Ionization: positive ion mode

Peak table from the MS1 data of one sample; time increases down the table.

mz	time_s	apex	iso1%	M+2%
699.383	457	2.1e1	-	-
490.342	457	1.8e1	-	-
583.307	457	1.3e1	-	-
426.158	457	3.3e1	-	-
115.965	458	1.5e1	-	-
569.325	459	2.7e1	-	-
600.278	460	3.1e1	-	-
268.068	460	3.5e1	-	-
121.107	460	3.2e1	-	-
154.994	460	1.4e1	-	-
273.074	461	5.2e1	-	-
750.245	461	4.1e1	-	-
119.090	462	7.2e1	-	-
137.136	462	6.7e1	-	-
135.118	462	5.3e1	-	-
270.084	462	3.3e1	-	-
753.268	462	1.8e1	-	-
267.104	462	6.2e1	-	-
133.105	462	5.5e1	-	-
487.203	462	5.5e1	-	-
452.198	462	4.2e1	-	-
105.075	462	3.4e1	-	-
310.086	462	3.2e1	-	-
121.102	462	3.0e1	-	-
467.245	462	2.9e1	-	-
162.137	463	8.3e1	-	-
237.139	463	6.5e1	-	-
198.156	463	3.8e1	-	-
239.057	463	2.2e1	-	-
167.142	463	2.4e1	-	-
100.512	465	1.7e1	-	-
139.988	467	1.7e1	-	-
186.957	468	4.5e1	-	-
110.024	468	2.1e1	-	-
159.963	468	1.9e1	-	-
130.971	468	5.8e1	-	-
128.953	470	5.0e1	-	-
158.007	470	3.5e1	-	-
115.968	470	2.1e1	-	-
141.963	472	4.4e1	-	-
111.989	472	2.2e1	-	-
110.023	472	2.2e1	-	-
524.236	472	1.8e1	-	-
113.969	476	6.1e1	-	-
100.514	476	2.2e1	-	-
139.993	477	2.0e1	-	-
128.955	479	5.7e1	-	-
111.984	479	1.8e1	-	-
169.981	479	1.6e1	-	-
102.022	480	1.8e1	-	-
158.004	483	4.7e1	-	-
115.974	483	1.7e1	-	-
467.252	484	1.6e1	-	-
141.964	485	5.2e1	-	-
467.242	485	1.6e1	-	-
112.020	486	3.8e1	-	-
557.132	487	2.7e1	-	-
112.963	488	1.5e1	-	-
186.958	490	4.3e1	-	-
139.991	490	1.4e1	-	-
467.248	490	2.1e1	-	-
159.964	490	1.4e1	-	-
158.003	492	3.1e1	-	-
112.964	494	1.7e1	-	-
111.985	495	2.3e1	-	-
186.961	496	4.6e1	-	-
169.980	496	1.7e1	-	-
228.196	497	6.7e1	-	-
228.192	499	7.7e1	20	-
467.253	499	2.4e1	-	-
143.957	499	1.6e1	-	-
112.964	500	1.7e1	-	-
102.021	501	1.5e1	-	-
485.252	502	1.3e1	-	-
130.010	505	2.2e1	-	-
100.511	505	1.8e1	-	-
141.962	506	4.1e1	-	-
449.246	506	2.1e1	-	-
154.994	506	2.2e1	-	-
139.993	508	1.7e1	-	-
111.993	509	3.0e1	-	-
497.284	509	1.9e1	27	-
265.101	510	2.8e1	-	-
158.006	510	3.5e1	-	-
223.058	510	1.7e1	-	-
171.994	511	1.4e1	-	-
467.256	511	2.8e1	-	-
100.515	511	1.9e1	-	-
110.022	512	2.7e1	-	-
139.991	512	3.4e1	-	-
111.987	512	2.5e1	-	-
100.512	514	1.9e1	-	-
115.967	514	2.1e1	-	-
449.243	515	2.0e1	-	-
112.961	515	1.5e1	-	-
182.979	517	1.4e1	-	-
143.961	518	1.6e1	-	-
111.525	518	1.6e1	-	-
128.955	519	5.4e1	-	-
158.005	519	3.3e1	-	-
265.100	520	4.0e1	-	-
141.966	520	4.8e1	-	-
115.969	522	2.0e1	-	-
186.956	523	4.7e1	-	-
467.253	523	2.6e1	-	-
141.962	524	3.9e1	-	-
143.960	524	1.5e1	-	-
112.020	525	4.4e1	-	-
182.968	526	2.2e1	-	-
102.020	526	1.5e1	-	-
156.977	527	1.4e1	-	-
130.968	528	4.7e1	-	-
171.994	528	1.5e1	-	-
112.968	529	1.5e1	-	-
130.015	529	1.7e1	-	-
141.960	530	3.2e1	-	-
139.997	531	1.9e1	-	-
485.256	531	1.5e1	-	-
100.515	532	2.1e1	-	-
467.253	533	2.7e1	-	-
186.960	533	4.5e1	-	-
158.008	533	3.0e1	-	-
485.249	534	1.6e1	-	-
275.193	534	2.7e1	-	-
111.987	535	2.0e1	-	-
241.882	535	2.0e1	-	-
128.956	536	5.0e1	-	-
169.981	536	1.6e1	-	-
130.971	536	6.5e1	-	-
171.993	538	1.4e1	-	-
169.979	539	1.7e1	-	-
110.023	539	2.7e1	-	-
449.252	539	1.5e1	-	-
139.990	540	2.1e1	-	-
115.969	542	1.9e1	-	-
186.960	543	4.2e1	-	-
141.965	543	3.9e1	-	-
159.964	543	1.7e1	-	-
433.219	545	6.6e1	-	-
466.201	545	5.7e1	-	-
425.114	545	4.5e1	-	-
795.278	545	7.6e1	-	-
488.237	545	2.8e1	-	-
489.075	545	1.9e1	-	-
790.316	546	6.7e1	-	-
128.956	546	4.3e1	-	-
112.019	546	4.1e1	-	-
268.122	546	1.6e1	-	-
826.200	546	1.4e1	-	-
369.152	546	2.9e1	-	-
169.974	546	1.5e1	-	-
143.965	546	1.4e1	-	-
121.069	547	8.3e1	-	-
281.090	547	3.3e1	-	-
100.512	547	1.9e1	-	-
267.113	548	7.7e1	-	-
466.194	548	6.1e1	-	-
405.192	548	4.2e1	-	-
425.122	548	4.1e1	-	-
389.165	549	4.9e1	-	-
419.204	549	5.5e1	-	-
288.279	551	3.1e1	-	-
130.970	552	5.3e1	-	-
186.957	552	4.2e1	-	-
158.004	552	3.1e1	-	-
110.021	555	2.2e1	-	-
115.968	555	1.8e1	-	-
111.525	557	1.6e1	-	-
111.988	558	2.5e1	-	-
100.514	559	2.1e1	-	-
139.992	560	2.2e1	-	-
128.956	562	5.2e1	-	-
169.977	562	2.2e1	-	-
159.966	562	1.4e1	-	-
417.224	563	1.9e1	-	-
111.522	563	1.5e1	-	-
165.985	563	1.4e1	-	-
228.267	565	1.6e1	-	-
184.983	565	1.3e1	-	-
141.966	566	4.1e1	-	-
130.015	566	1.4e1	-	-
158.005	569	3.2e1	-	-
143.960	569	1.6e1	-	-
316.276	569	3.8e1	-	-
141.960	570	3.5e1	-	-
110.024	570	2.7e1	-	-
113.969	571	6.3e1	-	-
158.006	572	3.1e1	-	-
186.959	572	4.2e1	-	-
333.197	572	1.4e1	-	-
417.221	573	1.5e1	-	-
112.960	574	1.8e1	-	-
130.013	574	1.8e1	-	-
186.953	577	3.9e1	-	-
100.514	579	2.1e1	-	-
186.958	580	3.8e1	-	-
111.524	580	1.7e1	-	-
141.967	580	4.2e1	-	-
241.883	580	1.5e1	-	-
333.203	580	1.5e1	-	-
143.960	581	1.6e1	-	-
158.003	582	4.2e1	-	-
293.206	583	1.5e1	-	-
139.991	583	2.5e1	-	-
186.955	586	3.2e1	-	-
275.190	586	2.5e1	-	-
1179.287	586	5.4e1	-	-
943.628	586	4.0e1	-	-
943.847	586	2.8e1	-	-
947.645	586	2.3e1	-	-
111.987	586	2.3e1	-	-
953.624	586	2.3e1	-	-
953.233	587	3.7e1	-	-
1179.772	587	3.6e1	-	-
944.032	587	2.7e1	-	-
1191.535	587	3.4e1	-	-
1191.287	587	3.1e1	-	-
184.983	587	1.9e1	-	-
944.417	587	1.8e1	-	-
946.827	588	1.9e1	-	-
953.434	588	4.4e1	-	-
953.029	588	3.2e1	47	-
1183.023	588	1.4e1	-	-
1191.049	589	2.6e1	-	-
1183.775	590	1.4e1	-	-
944.635	590	1.4e1	-	-
112.968	591	1.6e1	-	-
183.082	592	7.3e1	-	-
158.003	592	3.0e1	-	-
100.516	592	2.1e1	-	-
154.999	592	1.8e1	-	-
183.077	593	7.1e1	-	-
186.958	593	4.0e1	-	-
143.965	594	1.6e1	-	-
387.177	597	3.7e1	-	-
154.996	597	1.7e1	-	-
102.022	597	1.5e1	-	-
130.970	598	4.3e1	-	-
110.023	598	3.2e1	-	-
143.966	598	1.7e1	-	-
387.171	599	3.1e1	-	-
169.978	599	2.0e1	-	-
141.963	600	4.1e1	-	-
184.986	601	1.9e1	-	-
130.010	601	1.5e1	-	-
115.971	603	2.3e1	-	-
111.985	603	2.1e1	-	-
437.166	604	3.2e1	-	-
416.189	605	3.2e1	-	-
460.244	606	7.4e1	-	-
141.967	606	4.6e1	-	-
143.960	607	1.7e1	-	-
346.280	608	8.3e1	-	-
128.957	608	3.5e1	-	-
360.295	609	5.9e1	-	-
154.994	610	2.1e1	-	-
143.961	611	1.7e1	-	-
111.524	612	1.9e1	-	-
110.022	612	2.7e1	-	-
158.004	613	2.8e1	-	-
186.957	613	3.4e1	-	-
130.009	613	1.6e1	-	-
487.204	614	1.6e1	-	-
1033.461	614	3.3e1	-	-
191.180	615	4.3e1	-	-
154.993	615	1.5e1	-	-
139.993	615	2.2e1	-	-
111.987	615	2.2e1	-	-
376.291	616	5.4e1	-	-
115.971	617	2.0e1	-	-
158.963	617	7.1e1	-	-
391.305	617	3.4e1	-	-
1042.414	617	2.4e1	-	-
568.196	617	2.3e1	-	-
1045.422	617	1.5e1	-	-
515.293	618	6.8e1	-	-
704.790	618	6.6e1	-	-
135.119	618	4.4e1	-	-
707.288	618	3.5e1	-	-
130.973	618	3.0e1	-	-
1044.454	618	2.6e1	-	-
704.277	618	8.0e1	-	-
368.136	618	7.6e1	32	-
706.778	618	3.9e1	45	-
1043.928	618	3.8e1	58	-
368.630	618	3.3e1	74	-
673.254	618	2.2e1	-	-
1042.937	618	1.9e1	-	-
286.107	618	1.4e1	-	-
730.732	619	1.5e1	-	-
269.165	619	1.4e1	-	-
733.244	620	4.2e1	-	-
516.289	620	3.0e1	-	-
358.145	620	1.5e1	-	-
368.127	620	5.6e1	-	-
569.207	620	4.2e1	-	-
706.286	621	8.1e1	-	-
571.209	621	3.6e1	-	-
707.268	621	2.8e1	-	-
158.003	621	2.2e1	-	-
382.244	621	5.1e1	-	-
731.724	621	2.4e1	-	-
716.281	621	1.7e1	-	-
366.129	622	7.4e1	-	-
341.257	622	4.2e1	-	-
568.205	622	2.7e1	-	-
426.257	622	2.0e1	-	-
448.340	622	3.3e1	-	-
128.955	622	3.3e1	-	-
130.969	622	3.1e1	-	-
735.239	622	1.8e1	-	-
151.099	623	3.5e1	-	-
434.325	623	5.1e1	-	-
425.264	624	7.8e1	-	-
420.316	624	5.4e1	-	-
141.966	624	3.7e1	-	-
184.987	624	1.6e1	-	-
382.253	625	5.5e1	-	-
195.124	625	1.8e1	-	-
699.297	625	2.3e1	-	-
111.986	626	1.8e1	-	-
405.316	626	2.4e1	-	-
102.022	626	1.5e1	-	-
186.959	627	3.2e1	-	-
111.524	627	2.1e1	-	-
1048.446	627	1.6e1	-	-
169.975	627	1.6e1	-	-
492.246	629	6.4e1	-	-
540.269	629	4.3e1	47	-
617.194	629	3.5e1	-	-
184.986	629	1.9e1	-	-
452.216	629	4.7e1	-	-
158.009	629	3.2e1	-	-
184.982	629	1.8e1	-	-
139.994	630	2.7e1	-	-
130.969	631	2.2e1	-	-
130.012	631	1.7e1	-	-
519.931	631	1.6e1	-	-
115.969	632	2.2e1	-	-
426.242	634	2.6e1	-	-
244.208	634	1.4e1	-	-
571.205	634	3.5e1	-	-
703.786	634	3.1e1	-	-
141.963	634	3.0e1	-	-
229.135	634	2.6e1	-	-
573.193	634	2.1e1	-	-
1044.937	635	5.9e1	-	-
1406.537	635	4.6e1	-	-
1042.440	635	4.3e1	121	-
779.235	635	2.7e1	-	-
1382.585	635	2.6e1	-	-
369.123	635	2.1e1	-	-
628.252	635	1.7e1	-	-
781.256	635	1.4e1	-	-
368.130	635	7.9e1	-	-
1370.661	635	6.3e1	-	-
728.239	635	4.0e1	-	-
617.237	635	2.8e1	-	-
732.715	635	1.4e1	-	-
722.386	636	7.3e1	-	-
733.232	636	6.3e1	39	-
516.295	636	5.0e1	-	-
293.204	636	3.8e1	-	-
1378.606	636	3.2e1	-	-
1045.457	636	2.8e1	-	-
701.955	636	1.4e1	-	-
595.247	636	6.5e1	-	-
1048.428	636	2.1e1	-	-
1372.666	636	2.0e1	-	-
731.715	636	1.6e1	-	-
724.372	636	1.6e1	-	-
673.255	637	7.5e1	42	-
336.249	637	5.7e1	-	-
660.321	637	4.5e1	-	-
577.235	637	4.2e1	-	-
368.630	637	3.2e1	-	-
269.170	637	2.9e1	-	-
229.140	637	2.0e1	-	-
733.244	637	5.7e1	-	-
715.277	637	4.6e1	-	-
593.202	637	3.8e1	-	-
309.197	637	3.0e1	-	-
1408.545	637	2.5e1	-	-
115.970	637	2.0e1	-	-
468.290	638	5.3e1	-	-
1152.540	639	7.6e1	-	-
450.200	640	2.7e1	-	-
432.186	640	2.5e1	-	-
498.231	640	3.5e1	-	-
130.011	641	1.5e1	-	-
158.005	642	2.6e1	-	-
412.199	642	4.2e1	-	-
493.244	642	3.5e1	-	-
240.096	642	1.4e1	-	-
560.255	643	1.4e1	-	-
574.203	643	2.0e1	-	-
452.213	644	5.6e1	-	-
286.610	644	2.9e1	-	-
128.955	644	2.9e1	-	-
275.194	644	2.4e1	-	-
